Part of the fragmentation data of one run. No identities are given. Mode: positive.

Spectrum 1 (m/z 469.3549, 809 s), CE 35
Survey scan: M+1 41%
{292.130, 6%}
{307.092, 20%}
{316.372, 6%}
{318.988, 8%}
{329.318, 8%}
{351.092, 11%}
{362.913, 17%}
{366.867, 9%}
{406.914, 14%}
{421.231, 6%}
{432.967, 10%}
{451.049, 100%}
{452.149, 10%}
{461.381, 7%}

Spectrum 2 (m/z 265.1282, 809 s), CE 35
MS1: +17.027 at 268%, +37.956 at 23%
{179.028, 10%}
{191.134, 6%}
{208.995, 6%}
{219.093, 17%}
{220.036, 10%}
{220.994, 7%}
{229.163, 6%}
{237.086, 6%}
{246.955, 22%}
{248.252, 5%}
{249.036, 100%}
{250.089, 12%}
{251.095, 4%}
{255.759, 4%}

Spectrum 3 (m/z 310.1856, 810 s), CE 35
{103.080, 17%}
{201.918, 7%}
{203.994, 15%}
{209.056, 4%}
{213.224, 8%}
{244.121, 22%}
{246.103, 48%}
{247.080, 7%}
{263.844, 7%}
{267.941, 37%}
{268.953, 12%}
{281.999, 100%}
{292.254, 6%}
{301.128, 7%}

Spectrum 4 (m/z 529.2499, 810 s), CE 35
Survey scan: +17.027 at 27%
{323.044, 8%}
{327.378, 10%}
{337.043, 100%}
{349.038, 12%}
{350.961, 11%}
{366.886, 11%}
{400.085, 12%}
{408.826, 12%}
{426.908, 8%}
{468.182, 11%}
{492.905, 14%}
{500.822, 15%}
{511.405, 50%}
{518.016, 9%}

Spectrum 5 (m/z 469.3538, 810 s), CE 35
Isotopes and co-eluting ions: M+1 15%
{251.115, 5%}
{289.077, 9%}
{307.090, 26%}
{319.045, 16%}
{330.882, 8%}
{346.850, 6%}
{363.050, 12%}
{378.698, 6%}
{385.100, 7%}
{386.272, 5%}
{422.957, 10%}
{433.022, 5%}
{451.099, 100%}
{458.006, 6%}

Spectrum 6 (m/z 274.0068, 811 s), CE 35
{153.054, 30%}
{172.046, 100%}
{185.996, 41%}
{197.999, 20%}
{201.242, 20%}
{215.980, 83%}
{217.166, 41%}
{227.910, 64%}
{231.221, 19%}
{232.965, 73%}
{238.157, 17%}
{246.111, 53%}
{255.323, 66%}
{256.074, 91%}

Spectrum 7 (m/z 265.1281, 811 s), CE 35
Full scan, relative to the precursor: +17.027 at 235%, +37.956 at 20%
{191.112, 8%}
{219.161, 5%}
{221.082, 5%}
{247.017, 12%}
{248.955, 100%}
{250.012, 11%}
{251.120, 5%}

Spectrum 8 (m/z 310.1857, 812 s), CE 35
{103.131, 11%}
{202.033, 7%}
{203.990, 16%}
{213.198, 7%}
{244.094, 20%}
{246.121, 35%}
{247.036, 7%}
{263.903, 5%}
{264.719, 7%}
{267.974, 29%}
{268.957, 9%}
{282.114, 100%}
{292.010, 11%}
{301.114, 6%}

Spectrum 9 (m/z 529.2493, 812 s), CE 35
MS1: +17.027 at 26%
{319.041, 9%}
{337.130, 100%}
{351.076, 14%}
{366.120, 6%}
{366.931, 14%}
{384.754, 5%}
{397.195, 27%}
{397.984, 12%}
{400.145, 13%}
{413.197, 9%}
{444.987, 5%}
{511.053, 43%}
{519.569, 7%}
{521.133, 13%}

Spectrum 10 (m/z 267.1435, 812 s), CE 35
{87.118, 10%}
{104.975, 62%}
{211.130, 9%}
{221.025, 10%}
{223.071, 5%}
{225.016, 6%}
{226.079, 9%}
{231.112, 9%}
{238.988, 11%}
{248.988, 70%}
{250.011, 22%}
{250.974, 100%}
{251.991, 65%}
{258.192, 7%}

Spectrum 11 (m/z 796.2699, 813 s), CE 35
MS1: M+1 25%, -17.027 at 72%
{515.764, 48%}
{531.876, 30%}
{584.518, 30%}
{590.386, 58%}
{619.343, 29%}
{628.085, 30%}
{633.967, 28%}
{677.511, 35%}
{679.414, 28%}
{697.894, 35%}
{732.113, 75%}
{759.495, 37%}
{760.379, 48%}
{778.245, 100%}

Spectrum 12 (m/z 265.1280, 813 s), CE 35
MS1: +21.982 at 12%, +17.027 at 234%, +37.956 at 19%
{218.997, 8%}
{221.021, 5%}
{247.007, 10%}
{248.973, 100%}
{250.031, 16%}

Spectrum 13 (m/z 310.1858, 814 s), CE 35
{103.141, 11%}
{177.151, 5%}
{201.991, 9%}
{204.014, 12%}
{213.208, 7%}
{244.098, 23%}
{245.182, 6%}
{246.097, 43%}
{247.055, 7%}
{267.911, 30%}
{268.888, 8%}
{281.971, 100%}
{291.974, 9%}
{301.096, 6%}

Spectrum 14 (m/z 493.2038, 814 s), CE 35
{287.215, 5%}
{313.140, 76%}
{331.108, 100%}
{475.164, 20%}

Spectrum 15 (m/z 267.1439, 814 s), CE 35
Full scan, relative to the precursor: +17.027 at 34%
{105.029, 76%}
{203.010, 4%}
{207.032, 11%}
{220.987, 15%}
{222.930, 6%}
{225.193, 10%}
{226.055, 10%}
{239.124, 13%}
{248.951, 54%}
{251.034, 100%}
{251.971, 60%}
{257.958, 8%}

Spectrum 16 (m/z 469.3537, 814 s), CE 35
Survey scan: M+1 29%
{276.897, 5%}
{307.033, 22%}
{319.050, 5%}
{321.042, 8%}
{335.101, 7%}
{346.992, 5%}
{349.139, 6%}
{363.077, 6%}
{409.001, 6%}
{423.062, 5%}
{432.933, 12%}
{450.960, 100%}
{452.018, 10%}
{460.275, 8%}

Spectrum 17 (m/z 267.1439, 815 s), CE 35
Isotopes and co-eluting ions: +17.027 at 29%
{105.121, 70%}
{203.175, 6%}
{211.198, 7%}
{221.167, 8%}
{223.056, 7%}
{225.949, 11%}
{235.019, 9%}
{239.170, 10%}
{249.097, 57%}
{250.138, 20%}
{251.046, 100%}
{251.962, 57%}
{252.833, 6%}
{258.123, 9%}

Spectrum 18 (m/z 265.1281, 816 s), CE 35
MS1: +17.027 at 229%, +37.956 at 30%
{191.068, 7%}
{209.053, 5%}
{218.964, 5%}
{221.037, 10%}
{241.934, 5%}
{247.102, 11%}
{249.010, 100%}
{250.008, 8%}
{251.072, 4%}
{255.994, 5%}

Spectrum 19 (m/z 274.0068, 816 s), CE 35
{129.127, 37%}
{151.077, 22%}
{170.135, 27%}
{172.045, 66%}
{186.058, 29%}
{210.128, 21%}
{215.863, 100%}
{218.201, 22%}
{228.081, 87%}
{233.032, 68%}
{246.131, 79%}
{250.743, 28%}
{256.257, 71%}
{257.028, 38%}

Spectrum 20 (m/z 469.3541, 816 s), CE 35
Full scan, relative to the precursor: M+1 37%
{304.975, 8%}
{307.096, 27%}
{319.084, 12%}
{321.108, 13%}
{335.103, 12%}
{363.162, 16%}
{366.876, 8%}
{406.933, 8%}
{408.913, 8%}
{423.391, 8%}
{428.054, 6%}
{432.923, 7%}
{450.923, 100%}
{452.093, 10%}

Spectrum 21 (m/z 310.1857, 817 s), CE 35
{103.084, 5%}
{176.983, 5%}
{202.027, 6%}
{203.969, 14%}
{209.177, 7%}
{225.046, 4%}
{244.081, 26%}
{246.104, 50%}
{246.991, 5%}
{267.872, 32%}
{269.007, 8%}
{282.042, 100%}
{292.000, 11%}
{301.252, 8%}

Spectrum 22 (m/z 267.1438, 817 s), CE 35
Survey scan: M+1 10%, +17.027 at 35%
{105.104, 97%}
{207.213, 4%}
{211.079, 9%}
{220.915, 14%}
{223.067, 6%}
{225.137, 5%}
{225.997, 7%}
{231.262, 4%}
{235.223, 5%}
{249.156, 45%}
{250.312, 13%}
{251.060, 100%}
{251.983, 61%}
{258.268, 15%}

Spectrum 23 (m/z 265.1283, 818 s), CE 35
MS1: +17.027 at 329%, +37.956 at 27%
{178.998, 5%}
{191.047, 5%}
{204.930, 5%}
{218.937, 13%}
{220.052, 5%}
{221.068, 11%}
{235.071, 8%}
{242.183, 9%}
{247.020, 24%}
{248.184, 6%}
{249.051, 100%}
{250.068, 8%}
{256.141, 8%}

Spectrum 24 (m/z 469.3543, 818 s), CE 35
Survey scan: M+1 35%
{307.077, 18%}
{318.998, 10%}
{321.102, 13%}
{335.087, 10%}
{347.028, 6%}
{363.209, 10%}
{367.027, 5%}
{378.968, 5%}
{407.089, 6%}
{409.098, 7%}
{433.370, 16%}
{434.802, 5%}
{451.011, 100%}
{451.907, 10%}

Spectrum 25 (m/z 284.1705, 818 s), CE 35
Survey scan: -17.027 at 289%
{105.105, 9%}
{116.151, 10%}
{117.088, 12%}
{161.940, 27%}
{163.075, 100%}
{195.004, 36%}
{203.122, 46%}
{224.151, 38%}
{233.107, 52%}
{238.177, 9%}
{248.224, 9%}
{266.156, 17%}
{268.069, 21%}
{274.710, 9%}

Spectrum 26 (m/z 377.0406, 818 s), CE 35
{308.009, 32%}
{309.025, 100%}
{359.113, 5%}

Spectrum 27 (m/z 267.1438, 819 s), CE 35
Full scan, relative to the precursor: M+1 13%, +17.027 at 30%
{97.129, 5%}
{105.047, 100%}
{206.994, 8%}
{211.057, 7%}
{221.100, 8%}
{226.093, 5%}
{231.263, 5%}
{239.142, 7%}
{249.142, 47%}
{250.278, 22%}
{251.026, 94%}
{251.941, 40%}
{255.262, 5%}
{258.055, 6%}

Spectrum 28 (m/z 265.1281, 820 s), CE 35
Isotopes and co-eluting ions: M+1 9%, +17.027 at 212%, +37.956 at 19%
{179.024, 5%}
{191.008, 4%}
{219.067, 15%}
{220.077, 9%}
{221.125, 9%}
{234.921, 22%}
{242.035, 9%}
{247.036, 23%}
{248.985, 100%}
{250.145, 10%}
{256.135, 12%}

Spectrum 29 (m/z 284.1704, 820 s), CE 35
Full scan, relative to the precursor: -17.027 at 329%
{105.107, 8%}
{117.143, 15%}
{145.188, 8%}
{161.946, 29%}
{163.036, 100%}
{195.000, 31%}
{203.056, 50%}
{212.183, 8%}
{224.059, 55%}
{233.160, 47%}
{240.005, 8%}
{266.065, 9%}
{267.979, 12%}
{275.089, 29%}

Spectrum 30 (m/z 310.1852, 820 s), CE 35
{103.108, 20%}
{175.092, 5%}
{204.042, 18%}
{208.050, 5%}
{222.116, 6%}
{244.083, 22%}
{246.047, 42%}
{247.125, 10%}
{265.008, 4%}
{267.903, 32%}
{268.903, 13%}
{282.107, 100%}
{292.218, 16%}
{293.186, 8%}

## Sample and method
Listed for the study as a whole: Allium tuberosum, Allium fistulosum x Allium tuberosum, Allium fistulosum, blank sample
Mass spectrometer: LTQ-FT (Thermo Fisher Scientific)
Sample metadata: cultivar: Kinumidori; organism: Allium tuberosum; tissue: leaf
Study: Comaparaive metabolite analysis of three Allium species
